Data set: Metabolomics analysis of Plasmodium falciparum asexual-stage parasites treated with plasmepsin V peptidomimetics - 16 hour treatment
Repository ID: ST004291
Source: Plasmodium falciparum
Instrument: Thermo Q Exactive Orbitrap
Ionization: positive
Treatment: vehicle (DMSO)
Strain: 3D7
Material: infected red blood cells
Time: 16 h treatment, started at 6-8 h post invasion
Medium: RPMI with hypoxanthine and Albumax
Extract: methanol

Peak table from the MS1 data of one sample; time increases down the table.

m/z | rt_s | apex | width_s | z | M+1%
340.190 | 1107 | 6.8e4 | 7 | - | -
239.139 | 1107 | 3.7e4 | 54 | - | -
453.429 | 1107 | 3.6e4 | 15 | - | -
150.026 | 1108 | 4.9e4 | 237 | - | -
326.281 | 1108 | 3.6e4 | 5 | - | -
310.008 | 1112 | 1.3e5 | 13 | - | -
357.078 | 1113 | 1.4e5 | 14 | - | -
167.034 | 1113 | 1.3e5 | 243 | - | -
394.027 | 1113 | 1.2e5 | 15 | - | -
268.104 | 1113 | 7.7e4 | 246 | - | -
416.009 | 1113 | 3.7e4 | 12 | - | -
733.124 | 1113 | 3.4e4 | 5 | - | -
378.057 | 1114 | 1.7e5 | 14 | - | -
606.084 | 1115 | 7.6e4 | 15 | 1 | 21
412.795 | 1115 | 4.6e4 | 11 | - | -
351.249 | 1115 | 4.6e4 | 8 | - | -
435.049 | 1115 | 4.4e4 | 10 | - | -
400.039 | 1115 | 3.8e4 | 7 | - | -
513.975 | 1116 | 6.5e4 | 14 | - | -
340.315 | 1116 | 6.3e4 | 6 | - | -
491.993 | 1116 | 6.1e4 | 12 | - | -
227.151 | 1116 | 5.3e4 | 86 | - | -
529.948 | 1116 | 4.4e4 | 11 | - | -
627.912 | 1116 | 3.7e4 | 13 | - | -
340.293 | 1117 | 5.8e4 | 32 | - | -
358.073 | 1117 | 5.2e4 | 12 | - | -
212.074 | 1117 | 5.1e4 | 82 | - | -
212.112 | 1117 | 3.9e4 | 10 | - | -
132.102 | 1119 | 4.6e4 | 16 | - | -
302.898 | 1119 | 3.6e4 | 10 | - | -
316.951 | 1119 | 3.4e4 | 33 | - | -
749.089 | 1119 | 3.4e4 | 6 | - | -
176.961 | 1121 | 6.1e4 | 23 | - | -
260.001 | 1121 | 3.7e4 | 9 | - | -
236.985 | 1122 | 6.7e4 | 25 | - | -
297.896 | 1122 | 3.6e4 | 11 | - | -
340.327 | 1123 | 5.9e4 | 5 | - | -
159.117 | 1123 | 4.9e4 | 6 | - | -
158.912 | 1123 | 4.7e4 | 12 | - | -
215.094 | 1123 | 3.4e4 | 14 | - | -
251.164 | 1124 | 7.8e4 | 34 | - | -
212.128 | 1124 | 3.6e4 | 7 | - | -
349.891 | 1124 | 3.5e4 | 15 | - | -
366.909 | 1124 | 3.4e4 | 11 | - | -
292.941 | 1125 | 9.1e4 | 19 | - | -
195.959 | 1125 | 5.1e4 | 24 | - | -
142.938 | 1125 | 3.8e4 | 12 | - | -
218.974 | 1127 | 1.4e5 | 31 | - | -
177.948 | 1127 | 7.0e4 | 30 | - | -
340.314 | 1127 | 4.7e4 | 33 | - | -
453.428 | 1128 | 3.6e4 | 7 | - | -
247.166 | 1129 | 4.7e4 | 12 | - | -
275.924 | 1129 | 4.3e4 | 12 | - | -
462.348 | 1134 | 5.0e4 | 21 | - | -
206.654 | 1136 | 1.1e5 | 23 | - | -
340.328 | 1136 | 6.9e4 | 10 | - | -
340.177 | 1136 | 5.0e4 | 9 | - | -
453.448 | 1136 | 3.7e4 | 4 | - | -
212.128 | 1136 | 3.6e4 | 6 | - | -
163.075 | 1137 | 4.1e4 | 9 | - | -
233.914 | 1138 | 3.6e4 | 15 | - | -
277.179 | 1142 | 3.7e4 | 6 | - | -
424.102 | 1143 | 8.3e4 | 11 | - | -
453.409 | 1143 | 6.1e4 | 10 | - | -
340.190 | 1143 | 5.2e4 | 6 | - | -
173.081 | 1143 | 5.1e4 | 172 | - | -
123.055 | 1143 | 3.7e4 | 27 | - | -
497.336 | 1144 | 3.6e4 | 81 | - | -
306.093 | 1145 | 4.3e4 | 12 | - | -
342.265 | 1149 | 4.7e4 | 21 | - | -
227.151 | 1150 | 4.7e4 | 6 | - | -
132.102 | 1150 | 4.0e4 | 34 | - | -
340.717 | 1150 | 4.0e4 | 5 | - | -
88.075 | 1152 | 3.6e4 | 11 | - | -
285.742 | 1153 | 5.1e4 | 12 | - | -
340.339 | 1153 | 5.0e4 | 14 | - | -
453.463 | 1153 | 3.8e4 | 9 | - | -
227.218 | 1153 | 3.5e4 | 9 | - | -
340.191 | 1154 | 5.9e4 | 8 | 2 | 23
269.194 | 1154 | 3.4e4 | 10 | - | -
166.050 | 1155 | 2.7e5 | 350 | - | -
223.096 | 1155 | 1.8e5 | 318 | - | -
340.302 | 1155 | 1.1e5 | 366 | - | -
340.293 | 1155 | 6.8e4 | 20 | - | -
234.077 | 1155 | 5.5e4 | 95 | - | -
351.249 | 1155 | 5.4e4 | 15 | - | -
196.133 | 1155 | 3.9e4 | 10 | - | -
195.968 | 1157 | 7.0e4 | 166 | - | -
227.199 | 1157 | 6.5e4 | 31 | - | -
340.203 | 1157 | 6.1e4 | 46 | - | -
453.410 | 1157 | 5.9e4 | 10 | - | -
176.923 | 1157 | 3.7e4 | 20 | - | -
227.144 | 1157 | 3.4e4 | 5 | - | -
212.116 | 1157 | 3.4e4 | 38 | - | -
453.257 | 1159 | 3.6e4 | 8 | - | -
340.188 | 1167 | 6.1e4 | 5 | - | -
351.249 | 1170 | 4.6e4 | 8 | - | -
136.931 | 1170 | 4.4e4 | 11 | - | -
130.966 | 1170 | 4.3e4 | 8 | - | -
158.154 | 1171 | 5.0e4 | 29 | - | -
123.055 | 1171 | 3.8e4 | 21 | - | -
159.117 | 1171 | 3.7e4 | 5 | - | -
227.130 | 1172 | 4.0e4 | 8 | - | -
212.055 | 1172 | 3.5e4 | 5 | - | -
252.144 | 1175 | 1.1e5 | 324 | - | -
340.203 | 1175 | 5.9e4 | 24 | 2 | 36
217.950 | 1175 | 5.7e4 | 96 | - | -
310.242 | 1175 | 3.4e4 | 8 | - | -
218.984 | 1176 | 1.1e5 | 136 | - | -
227.151 | 1176 | 6.8e4 | 46 | - | -
453.277 | 1176 | 6.8e4 | 206 | - | -
340.717 | 1176 | 4.6e4 | 15 | - | -
212.074 | 1176 | 4.5e4 | 27 | - | -
300.203 | 1178 | 8.3e4 | 46 | - | -
309.093 | 1178 | 3.4e4 | 10 | - | -
340.293 | 1179 | 5.5e4 | 9 | - | -
302.565 | 1180 | 5.9e4 | 14 | - | -
412.795 | 1180 | 3.4e4 | 7 | - | -
342.265 | 1181 | 4.8e4 | 7 | - | -
226.180 | 1181 | 4.8e4 | 39 | - | -
195.065 | 1185 | 4.5e4 | 43 | - | -
302.898 | 1185 | 3.6e4 | 10 | - | -
462.850 | 1185 | 3.5e4 | 34 | - | -
165.054 | 1186 | 4.8e4 | 14 | - | -
178.903 | 1186 | 4.4e4 | 70 | - | -
106.086 | 1187 | 4.7e4 | 24 | - | -
277.730 | 1188 | 3.6e4 | 12 | - | -
285.240 | 1190 | 1.3e5 | 231 | - | -
340.190 | 1190 | 7.9e4 | 14 | 2 | 44
227.138 | 1190 | 4.6e4 | 13 | - | -
453.237 | 1190 | 3.8e4 | 13 | - | -
452.359 | 1191 | 5.0e4 | 52 | - | -
340.341 | 1192 | 7.1e4 | 8 | 2 | 46
162.929 | 1192 | 6.7e4 | 136 | - | -
227.220 | 1192 | 3.9e4 | 7 | - | -
599.400 | 1193 | 4.4e4 | 111 | - | -
163.075 | 1194 | 3.7e4 | 13 | - | -
340.293 | 1196 | 6.0e4 | 19 | - | -
340.314 | 1196 | 5.8e4 | 34 | 2 | 39
453.428 | 1196 | 3.5e4 | 8 | - | -
299.712 | 1197 | 3.9e4 | 24 | - | -
235.117 | 1198 | 1.1e5 | 100 | - | -
349.766 | 1198 | 7.8e4 | 52 | - | -
212.074 | 1198 | 4.5e4 | 90 | - | -
302.898 | 1198 | 3.7e4 | 7 | - | -
332.257 | 1201 | 4.5e4 | 4 | - | -
227.199 | 1202 | 4.9e4 | 45 | - | -
312.217 | 1202 | 4.4e4 | 54 | - | -
453.218 | 1202 | 4.2e4 | 9 | - | -
212.055 | 1202 | 3.6e4 | 8 | - | -
250.188 | 1203 | 5.2e4 | 149 | - | -
194.084 | 1203 | 3.7e4 | 46 | - | -
413.790 | 1204 | 7.7e4 | 114 | - | -
373.233 | 1205 | 7.8e4 | 332 | 1 | 31
340.339 | 1209 | 5.5e4 | 6 | 2 | 53
340.190 | 1210 | 8.0e4 | 4 | - | -
340.717 | 1213 | 3.7e4 | 30 | - | -
239.127 | 1214 | 5.8e4 | 211 | - | -
612.622 | 1215 | 4.1e4 | 11 | - | -
205.154 | 1216 | 7.2e4 | 26 | - | -
227.151 | 1216 | 4.0e4 | 21 | - | -
612.693 | 1217 | 9.0e4 | 7 | - | -
137.984 | 1219 | 5.1e4 | 160 | - | -
340.190 | 1221 | 6.8e4 | 10 | - | -
227.138 | 1221 | 3.6e4 | 6 | - | -
453.236 | 1221 | 3.5e4 | 10 | - | -
214.647 | 1222 | 8.6e4 | 14 | 2 | 26
308.568 | 1222 | 3.5e4 | 7 | - | -
96.957 | 1223 | 6.5e4 | 179 | - | -
196.133 | 1224 | 3.6e4 | 7 | - | -
453.409 | 1228 | 5.3e4 | 52 | - | -
148.039 | 1228 | 5.0e4 | 137 | - | -
160.181 | 1228 | 3.8e4 | 20 | - | -
128.070 | 1229 | 3.8e4 | 20 | - | -
185.128 | 1231 | 3.5e5 | 15 | - | -
263.910 | 1231 | 5.2e4 | 119 | - | -
340.180 | 1231 | 5.0e4 | 6 | - | -
340.326 | 1231 | 4.9e4 | 5 | - | -
526.372 | 1231 | 3.8e4 | 14 | - | -
340.224 | 1233 | 1.0e5 | 137 | - | -
227.199 | 1233 | 4.2e4 | 5 | - | -
412.795 | 1233 | 3.4e4 | 9 | - | -
185.630 | 1237 | 6.5e4 | 17 | - | -
227.151 | 1237 | 3.7e4 | 40 | - | -
296.851 | 1238 | 3.5e4 | 10 | - | -
222.884 | 1239 | 3.6e4 | 9 | - | -
105.110 | 1241 | 2.4e5 | 23 | - | -
340.293 | 1241 | 5.6e4 | 33 | - | -
104.110 | 1242 | 5.0e4 | 17 | - | -
243.158 | 1242 | 3.5e4 | 9 | - | -
332.257 | 1244 | 3.7e4 | 8 | - | -
340.328 | 1247 | 7.4e4 | 7 | - | -
227.212 | 1247 | 4.0e4 | 10 | - | -
453.447 | 1247 | 3.4e4 | 10 | - | -
340.203 | 1248 | 5.2e4 | 36 | 2 | 28
452.358 | 1249 | 4.2e4 | 6 | - | -
340.717 | 1255 | 3.9e4 | 37 | - | -
122.071 | 1256 | 5.1e4 | 31 | - | -
309.165 | 1258 | 3.5e4 | 20 | - | -
304.937 | 1259 | 6.0e4 | 114 | - | -
281.920 | 1263 | 6.3e4 | 154 | - | -
175.144 | 1269 | 1.1e5 | 14 | 1 | 7
340.190 | 1271 | 4.0e4 | 33 | 2 | 48
340.327 | 1274 | 4.3e4 | 6 | - | -
340.178 | 1274 | 3.9e4 | 4 | - | -
203.150 | 1275 | 6.5e4 | 17 | - | -
298.187 | 1276 | 8.4e4 | 13 | 1 | 9
247.166 | 1276 | 4.5e4 | 117 | - | -
171.959 | 1279 | 8.8e4 | 105 | - | -
212.986 | 1279 | 3.5e4 | 44 | - | -
130.086 | 1282 | 4.7e4 | 15 | - | -
189.142 | 1282 | 3.9e4 | 15 | - | -
160.181 | 1282 | 3.7e4 | 49 | - | -
259.938 | 1285 | 6.6e4 | 163 | - | -
377.896 | 1285 | 4.1e4 | 41 | - | -
123.594 | 1290 | 1.1e5 | 9 | - | -
362.788 | 1291 | 4.6e4 | 76 | - | -
139.018 | 1292 | 2.4e5 | 512 | - | -
215.949 | 1293 | 5.3e4 | 119 | - | -
465.876 | 1297 | 3.5e4 | 51 | - | -
256.975 | 1301 | 4.1e4 | 55 | - | -
344.954 | 1304 | 6.6e4 | 395 | - | -
300.965 | 1305 | 5.1e4 | 107 | - | -
337.899 | 1317 | 6.4e4 | 10 | - | -
374.017 | 1320 | 3.4e4 | 16 | - | -
230.081 | 1321 | 7.6e4 | 15 | - | -
155.079 | 1322 | 5.3e4 | 15 | - | -
177.086 | 1322 | 5.0e4 | 13 | - | -
211.036 | 1322 | 4.5e4 | 17 | - | -
189.054 | 1322 | 4.1e4 | 14 | - | -
303.134 | 1322 | 3.9e4 | 11 | - | -
212.072 | 1323 | 1.2e5 | 15 | - | -
257.932 | 1326 | 2.1e5 | 12 | - | -
319.879 | 1326 | 3.9e4 | 12 | - | -
274.959 | 1327 | 4.7e4 | 11 | - | -
100.112 | 1330 | 5.8e4 | 128 | - | -
304.937 | 1335 | 3.5e4 | 27 | - | -
498.401 | 1351 | 1.1e5 | 100 | 1 | 32
272.233 | 1352 | 6.0e4 | 131 | - | -
130.086 | 1357 | 2.6e5 | 13 | - | -
226.086 | 1357 | 1.1e5 | 18 | 1 | 13
244.097 | 1357 | 6.5e4 | 17 | - | -
283.037 | 1357 | 3.7e4 | 18 | - | -
203.070 | 1359 | 5.2e4 | 17 | - | -
221.081 | 1359 | 3.4e4 | 12 | - | -
169.095 | 1360 | 5.3e4 | 17 | - | -
225.052 | 1360 | 4.7e4 | 16 | - | -
365.017 | 1360 | 3.5e4 | 15 | - | -
175.135 | 1438 | 6.2e4 | 14 | - | -
176.116 | 1442 | 1.0e5 | 23 | - | -
231.076 | 1442 | 5.0e4 | 23 | - | -
219.108 | 1444 | 4.6e4 | 25 | - | -
175.103 | 1445 | 6.3e4 | 21 | - | -
175.106 | 1446 | 6.8e4 | 16 | - | -
175.094 | 1446 | 5.2e4 | 14 | - | -
175.148 | 1446 | 4.0e4 | 14 | - | -
175.135 | 1447 | 4.8e4 | 13 | - | -
254.092 | 1448 | 7.7e4 | 25 | - | -
175.145 | 1448 | 4.4e4 | 7 | - | -
175.089 | 1448 | 3.8e4 | 9 | - | -
211.107 | 1469 | 4.1e4 | 224 | - | -
157.028 | 1522 | 4.6e4 | 368 | - | -
277.949 | 1537 | 7.4e4 | 269 | - | -
340.261 | 1545 | 5.4e4 | 7 | 2 | 46
116.002 | 1566 | 6.1e4 | 368 | - | -
222.911 | 1566 | 6.0e4 | 165 | - | -
303.928 | 1581 | 7.0e4 | 262 | - | -
204.901 | 1597 | 1.5e5 | 183 | - | -
748.743 | 1597 | 5.7e4 | 143 | - | -
233.959 | 1598 | 3.4e4 | 262 | - | -
377.896 | 1599 | 4.1e4 | 266 | - | -
130.933 | 1602 | 1.5e5 | 268 | - | -
321.939 | 1609 | 1.2e5 | 262 | - | -
604.807 | 1613 | 3.4e4 | 88 | - | -
257.152 | 1621 | 5.6e4 | 304 | - | -
96.957 | 1626 | 4.8e4 | 20 | - | -
96.957 | 1630 | 6.7e4 | 4 | - | -
380.833 | 1630 | 4.5e4 | 13 | - | -
362.822 | 1630 | 3.8e4 | 12 | - | -
280.886 | 1631 | 4.0e4 | 15 | - | -
428.794 | 1632 | 3.9e4 | 10 | - | -
236.897 | 1633 | 1.1e5 | 13 | - | -
446.805 | 1634 | 3.6e4 | 10 | - | -
324.876 | 1634 | 3.4e4 | 13 | - | -
302.868 | 1635 | 9.0e4 | 14 | - | -
320.879 | 1635 | 4.7e4 | 12 | - | -
162.929 | 1636 | 2.1e5 | 20 | - | -
368.840 | 1636 | 7.0e4 | 12 | - | -
96.957 | 1636 | 6.8e4 | 7 | - | -
137.984 | 1636 | 5.1e4 | 25 | - | -
386.851 | 1636 | 4.9e4 | 11 | - | -
202.921 | 1637 | 2.5e5 | 16 | - | -
434.812 | 1637 | 8.7e4 | 13 | - | -
268.893 | 1638 | 2.4e5 | 15 | - | -
474.804 | 1638 | 5.9e4 | 12 | - | -
352.875 | 1639 | 6.6e4 | 12 | - | -
540.776 | 1639 | 5.5e4 | 10 | - | -
308.885 | 1641 | 1.4e5 | 13 | - | -
440.828 | 1641 | 6.7e4 | 13 | - | -
414.849 | 1641 | 6.0e4 | 12 | - | -
387.846 | 1641 | 4.4e4 | 11 | - | -
580.766 | 1641 | 4.0e4 | 10 | - | -
374.857 | 1642 | 1.3e5 | 13 | - | -
480.819 | 1642 | 5.1e4 | 9 | - | -
546.793 | 1643 | 5.8e4 | 9 | - | -
418.846 | 1643 | 4.7e4 | 11 | - | -
384.838 | 1643 | 4.0e4 | 10 | - | -
334.864 | 1644 | 7.6e4 | 11 | - | -
281.882 | 1644 | 4.3e4 | 4 | - | -
301.879 | 1644 | 4.1e4 | 9 | - | -
396.865 | 1644 | 4.1e4 | 13 | - | -
407.842 | 1644 | 3.4e4 | 7 | - | -
183.065 | 1647 | 9.8e4 | 14 | - | -
165.054 | 1647 | 8.5e4 | 12 | - | -
203.106 | 1647 | 5.3e4 | 9 | - | -
325.219 | 1647 | 3.7e4 | 9 | - | -
268.154 | 1647 | 3.4e4 | 13 | - | -
179.106 | 1648 | 1.9e5 | 305 | - | -
212.936 | 1648 | 3.5e4 | 12 | - | -
240.131 | 1648 | 3.4e4 | 4 | - | -
251.164 | 1649 | 1.2e5 | 145 | - | -
221.117 | 1649 | 9.0e4 | 14 | - | -
300.264 | 1649 | 6.3e4 | 6 | - | -
382.779 | 1649 | 6.1e4 | 10 | - | -
459.271 | 1649 | 4.7e4 | 8 | - | -
412.795 | 1650 | 1.1e5 | 8 | - | -
191.179 | 1650 | 1.0e5 | 6 | - | -
351.584 | 1650 | 7.7e4 | 6 | - | -
277.179 | 1650 | 7.3e4 | 15 | - | -
264.252 | 1650 | 5.2e4 | 12 | - | -
503.297 | 1650 | 4.4e4 | 8 | - | -
114.091 | 1651 | 2.4e5 | 5 | - | -
499.403 | 1651 | 2.2e5 | 9 | - | -
324.216 | 1651 | 2.1e5 | 10 | - | -
526.373 | 1651 | 1.4e5 | 8 | 1 | 18
362.788 | 1651 | 1.4e5 | 7 | - | -
453.237 | 1651 | 1.0e5 | 8 | - | -
413.290 | 1651 | 9.2e4 | 11 | - | -
262.237 | 1651 | 9.1e4 | 5 | - | -
312.217 | 1651 | 8.6e4 | 18 | - | -
273.236 | 1651 | 6.8e4 | 13 | - | -
196.133 | 1651 | 6.8e4 | 7 | - | -
213.148 | 1651 | 6.3e4 | 15 | - | -
211.133 | 1651 | 3.4e4 | 5 | - | -
161.096 | 1652 | 2.0e5 | 59 | - | -
177.127 | 1652 | 2.0e5 | 48 | - | -
177.054 | 1652 | 1.8e5 | 29 | - | -
453.257 | 1652 | 1.2e5 | 7 | - | -
305.251 | 1652 | 9.7e4 | 8 | - | -
247.226 | 1652 | 7.3e4 | 18 | - | -
286.957 | 1652 | 7.1e4 | 8 | - | -
267.194 | 1652 | 6.3e4 | 12 | - | -
175.119 | 1652 | 5.9e4 | 28 | - | -
227.263 | 1652 | 5.7e4 | 8 | - | -
195.122 | 1653 | 9.4e4 | 12 | - | -
227.145 | 1653 | 7.4e4 | 9 | - | -
155.106 | 1653 | 7.0e4 | 6 | - | -
135.101 | 1653 | 4.1e4 | 5 | - | -
428.275 | 1653 | 3.8e4 | 7 | - | -
118.086 | 1653 | 8.6e4 | 13 | - | -
332.257 | 1653 | 8.2e4 | 11 | - | -
430.887 | 1654 | 1.8e5 | 18 | - | -
242.175 | 1654 | 1.5e5 | 13 | - | -
432.885 | 1654 | 1.4e5 | 13 | - | -
244.190 | 1654 | 9.5e4 | 11 | - | -
224.100 | 1654 | 9.5e4 | 6 | - | -
235.169 | 1654 | 8.5e4 | 4 | - | -
240.159 | 1654 | 8.1e4 | 11 | - | -
445.916 | 1654 | 7.7e4 | 10 | - | -
241.215 | 1654 | 4.0e4 | 6 | - | -
239.127 | 1655 | 1.6e5 | 19 | - | -
402.882 | 1655 | 1.3e5 | 5 | - | -
380.900 | 1655 | 1.1e5 | 15 | - | -
224.164 | 1655 | 8.5e4 | 17 | - | -
328.011 | 1655 | 8.0e4 | 9 | - | -
246.170 | 1655 | 7.1e4 | 8 | - | -
173.128 | 1655 | 7.1e4 | 8 | - | -
399.249 | 1655 | 4.0e4 | 8 | - | -
214.090 | 1656 | 3.2e5 | 22 | - | -
380.874 | 1656 | 1.3e5 | 8 | - | -
434.882 | 1656 | 6.8e4 | 8 | - | -
317.172 | 1656 | 5.9e4 | 19 | - | -
218.183 | 1656 | 3.8e4 | 12 | - | -
185.042 | 1656 | 3.7e4 | 11 | - | -
153.091 | 1656 | 3.4e4 | 10 | - | -
340.880 | 1657 | 1.9e5 | 17 | - | -
167.033 | 1657 | 1.6e5 | 5 | - | -
446.845 | 1657 | 1.4e5 | 8 | - | -
358.917 | 1657 | 1.2e5 | 5 | - | -
132.102 | 1657 | 8.9e4 | 15 | - | -
197.154 | 1657 | 8.7e4 | 10 | - | -
424.863 | 1657 | 4.6e4 | 8 | - | -
552.810 | 1657 | 4.5e4 | 7 | - | -
98.984 | 1657 | 3.8e4 | 13 | - | -
209.153 | 1658 | 2.9e5 | 15 | - | -
288.252 | 1658 | 1.1e5 | 11 | - | -
273.184 | 1658 | 9.1e4 | 11 | - | -
694.846 | 1658 | 5.1e4 | 10 | - | -
279.231 | 1658 | 4.6e4 | 9 | - | -
100.075 | 1658 | 3.4e4 | 6 | - | -
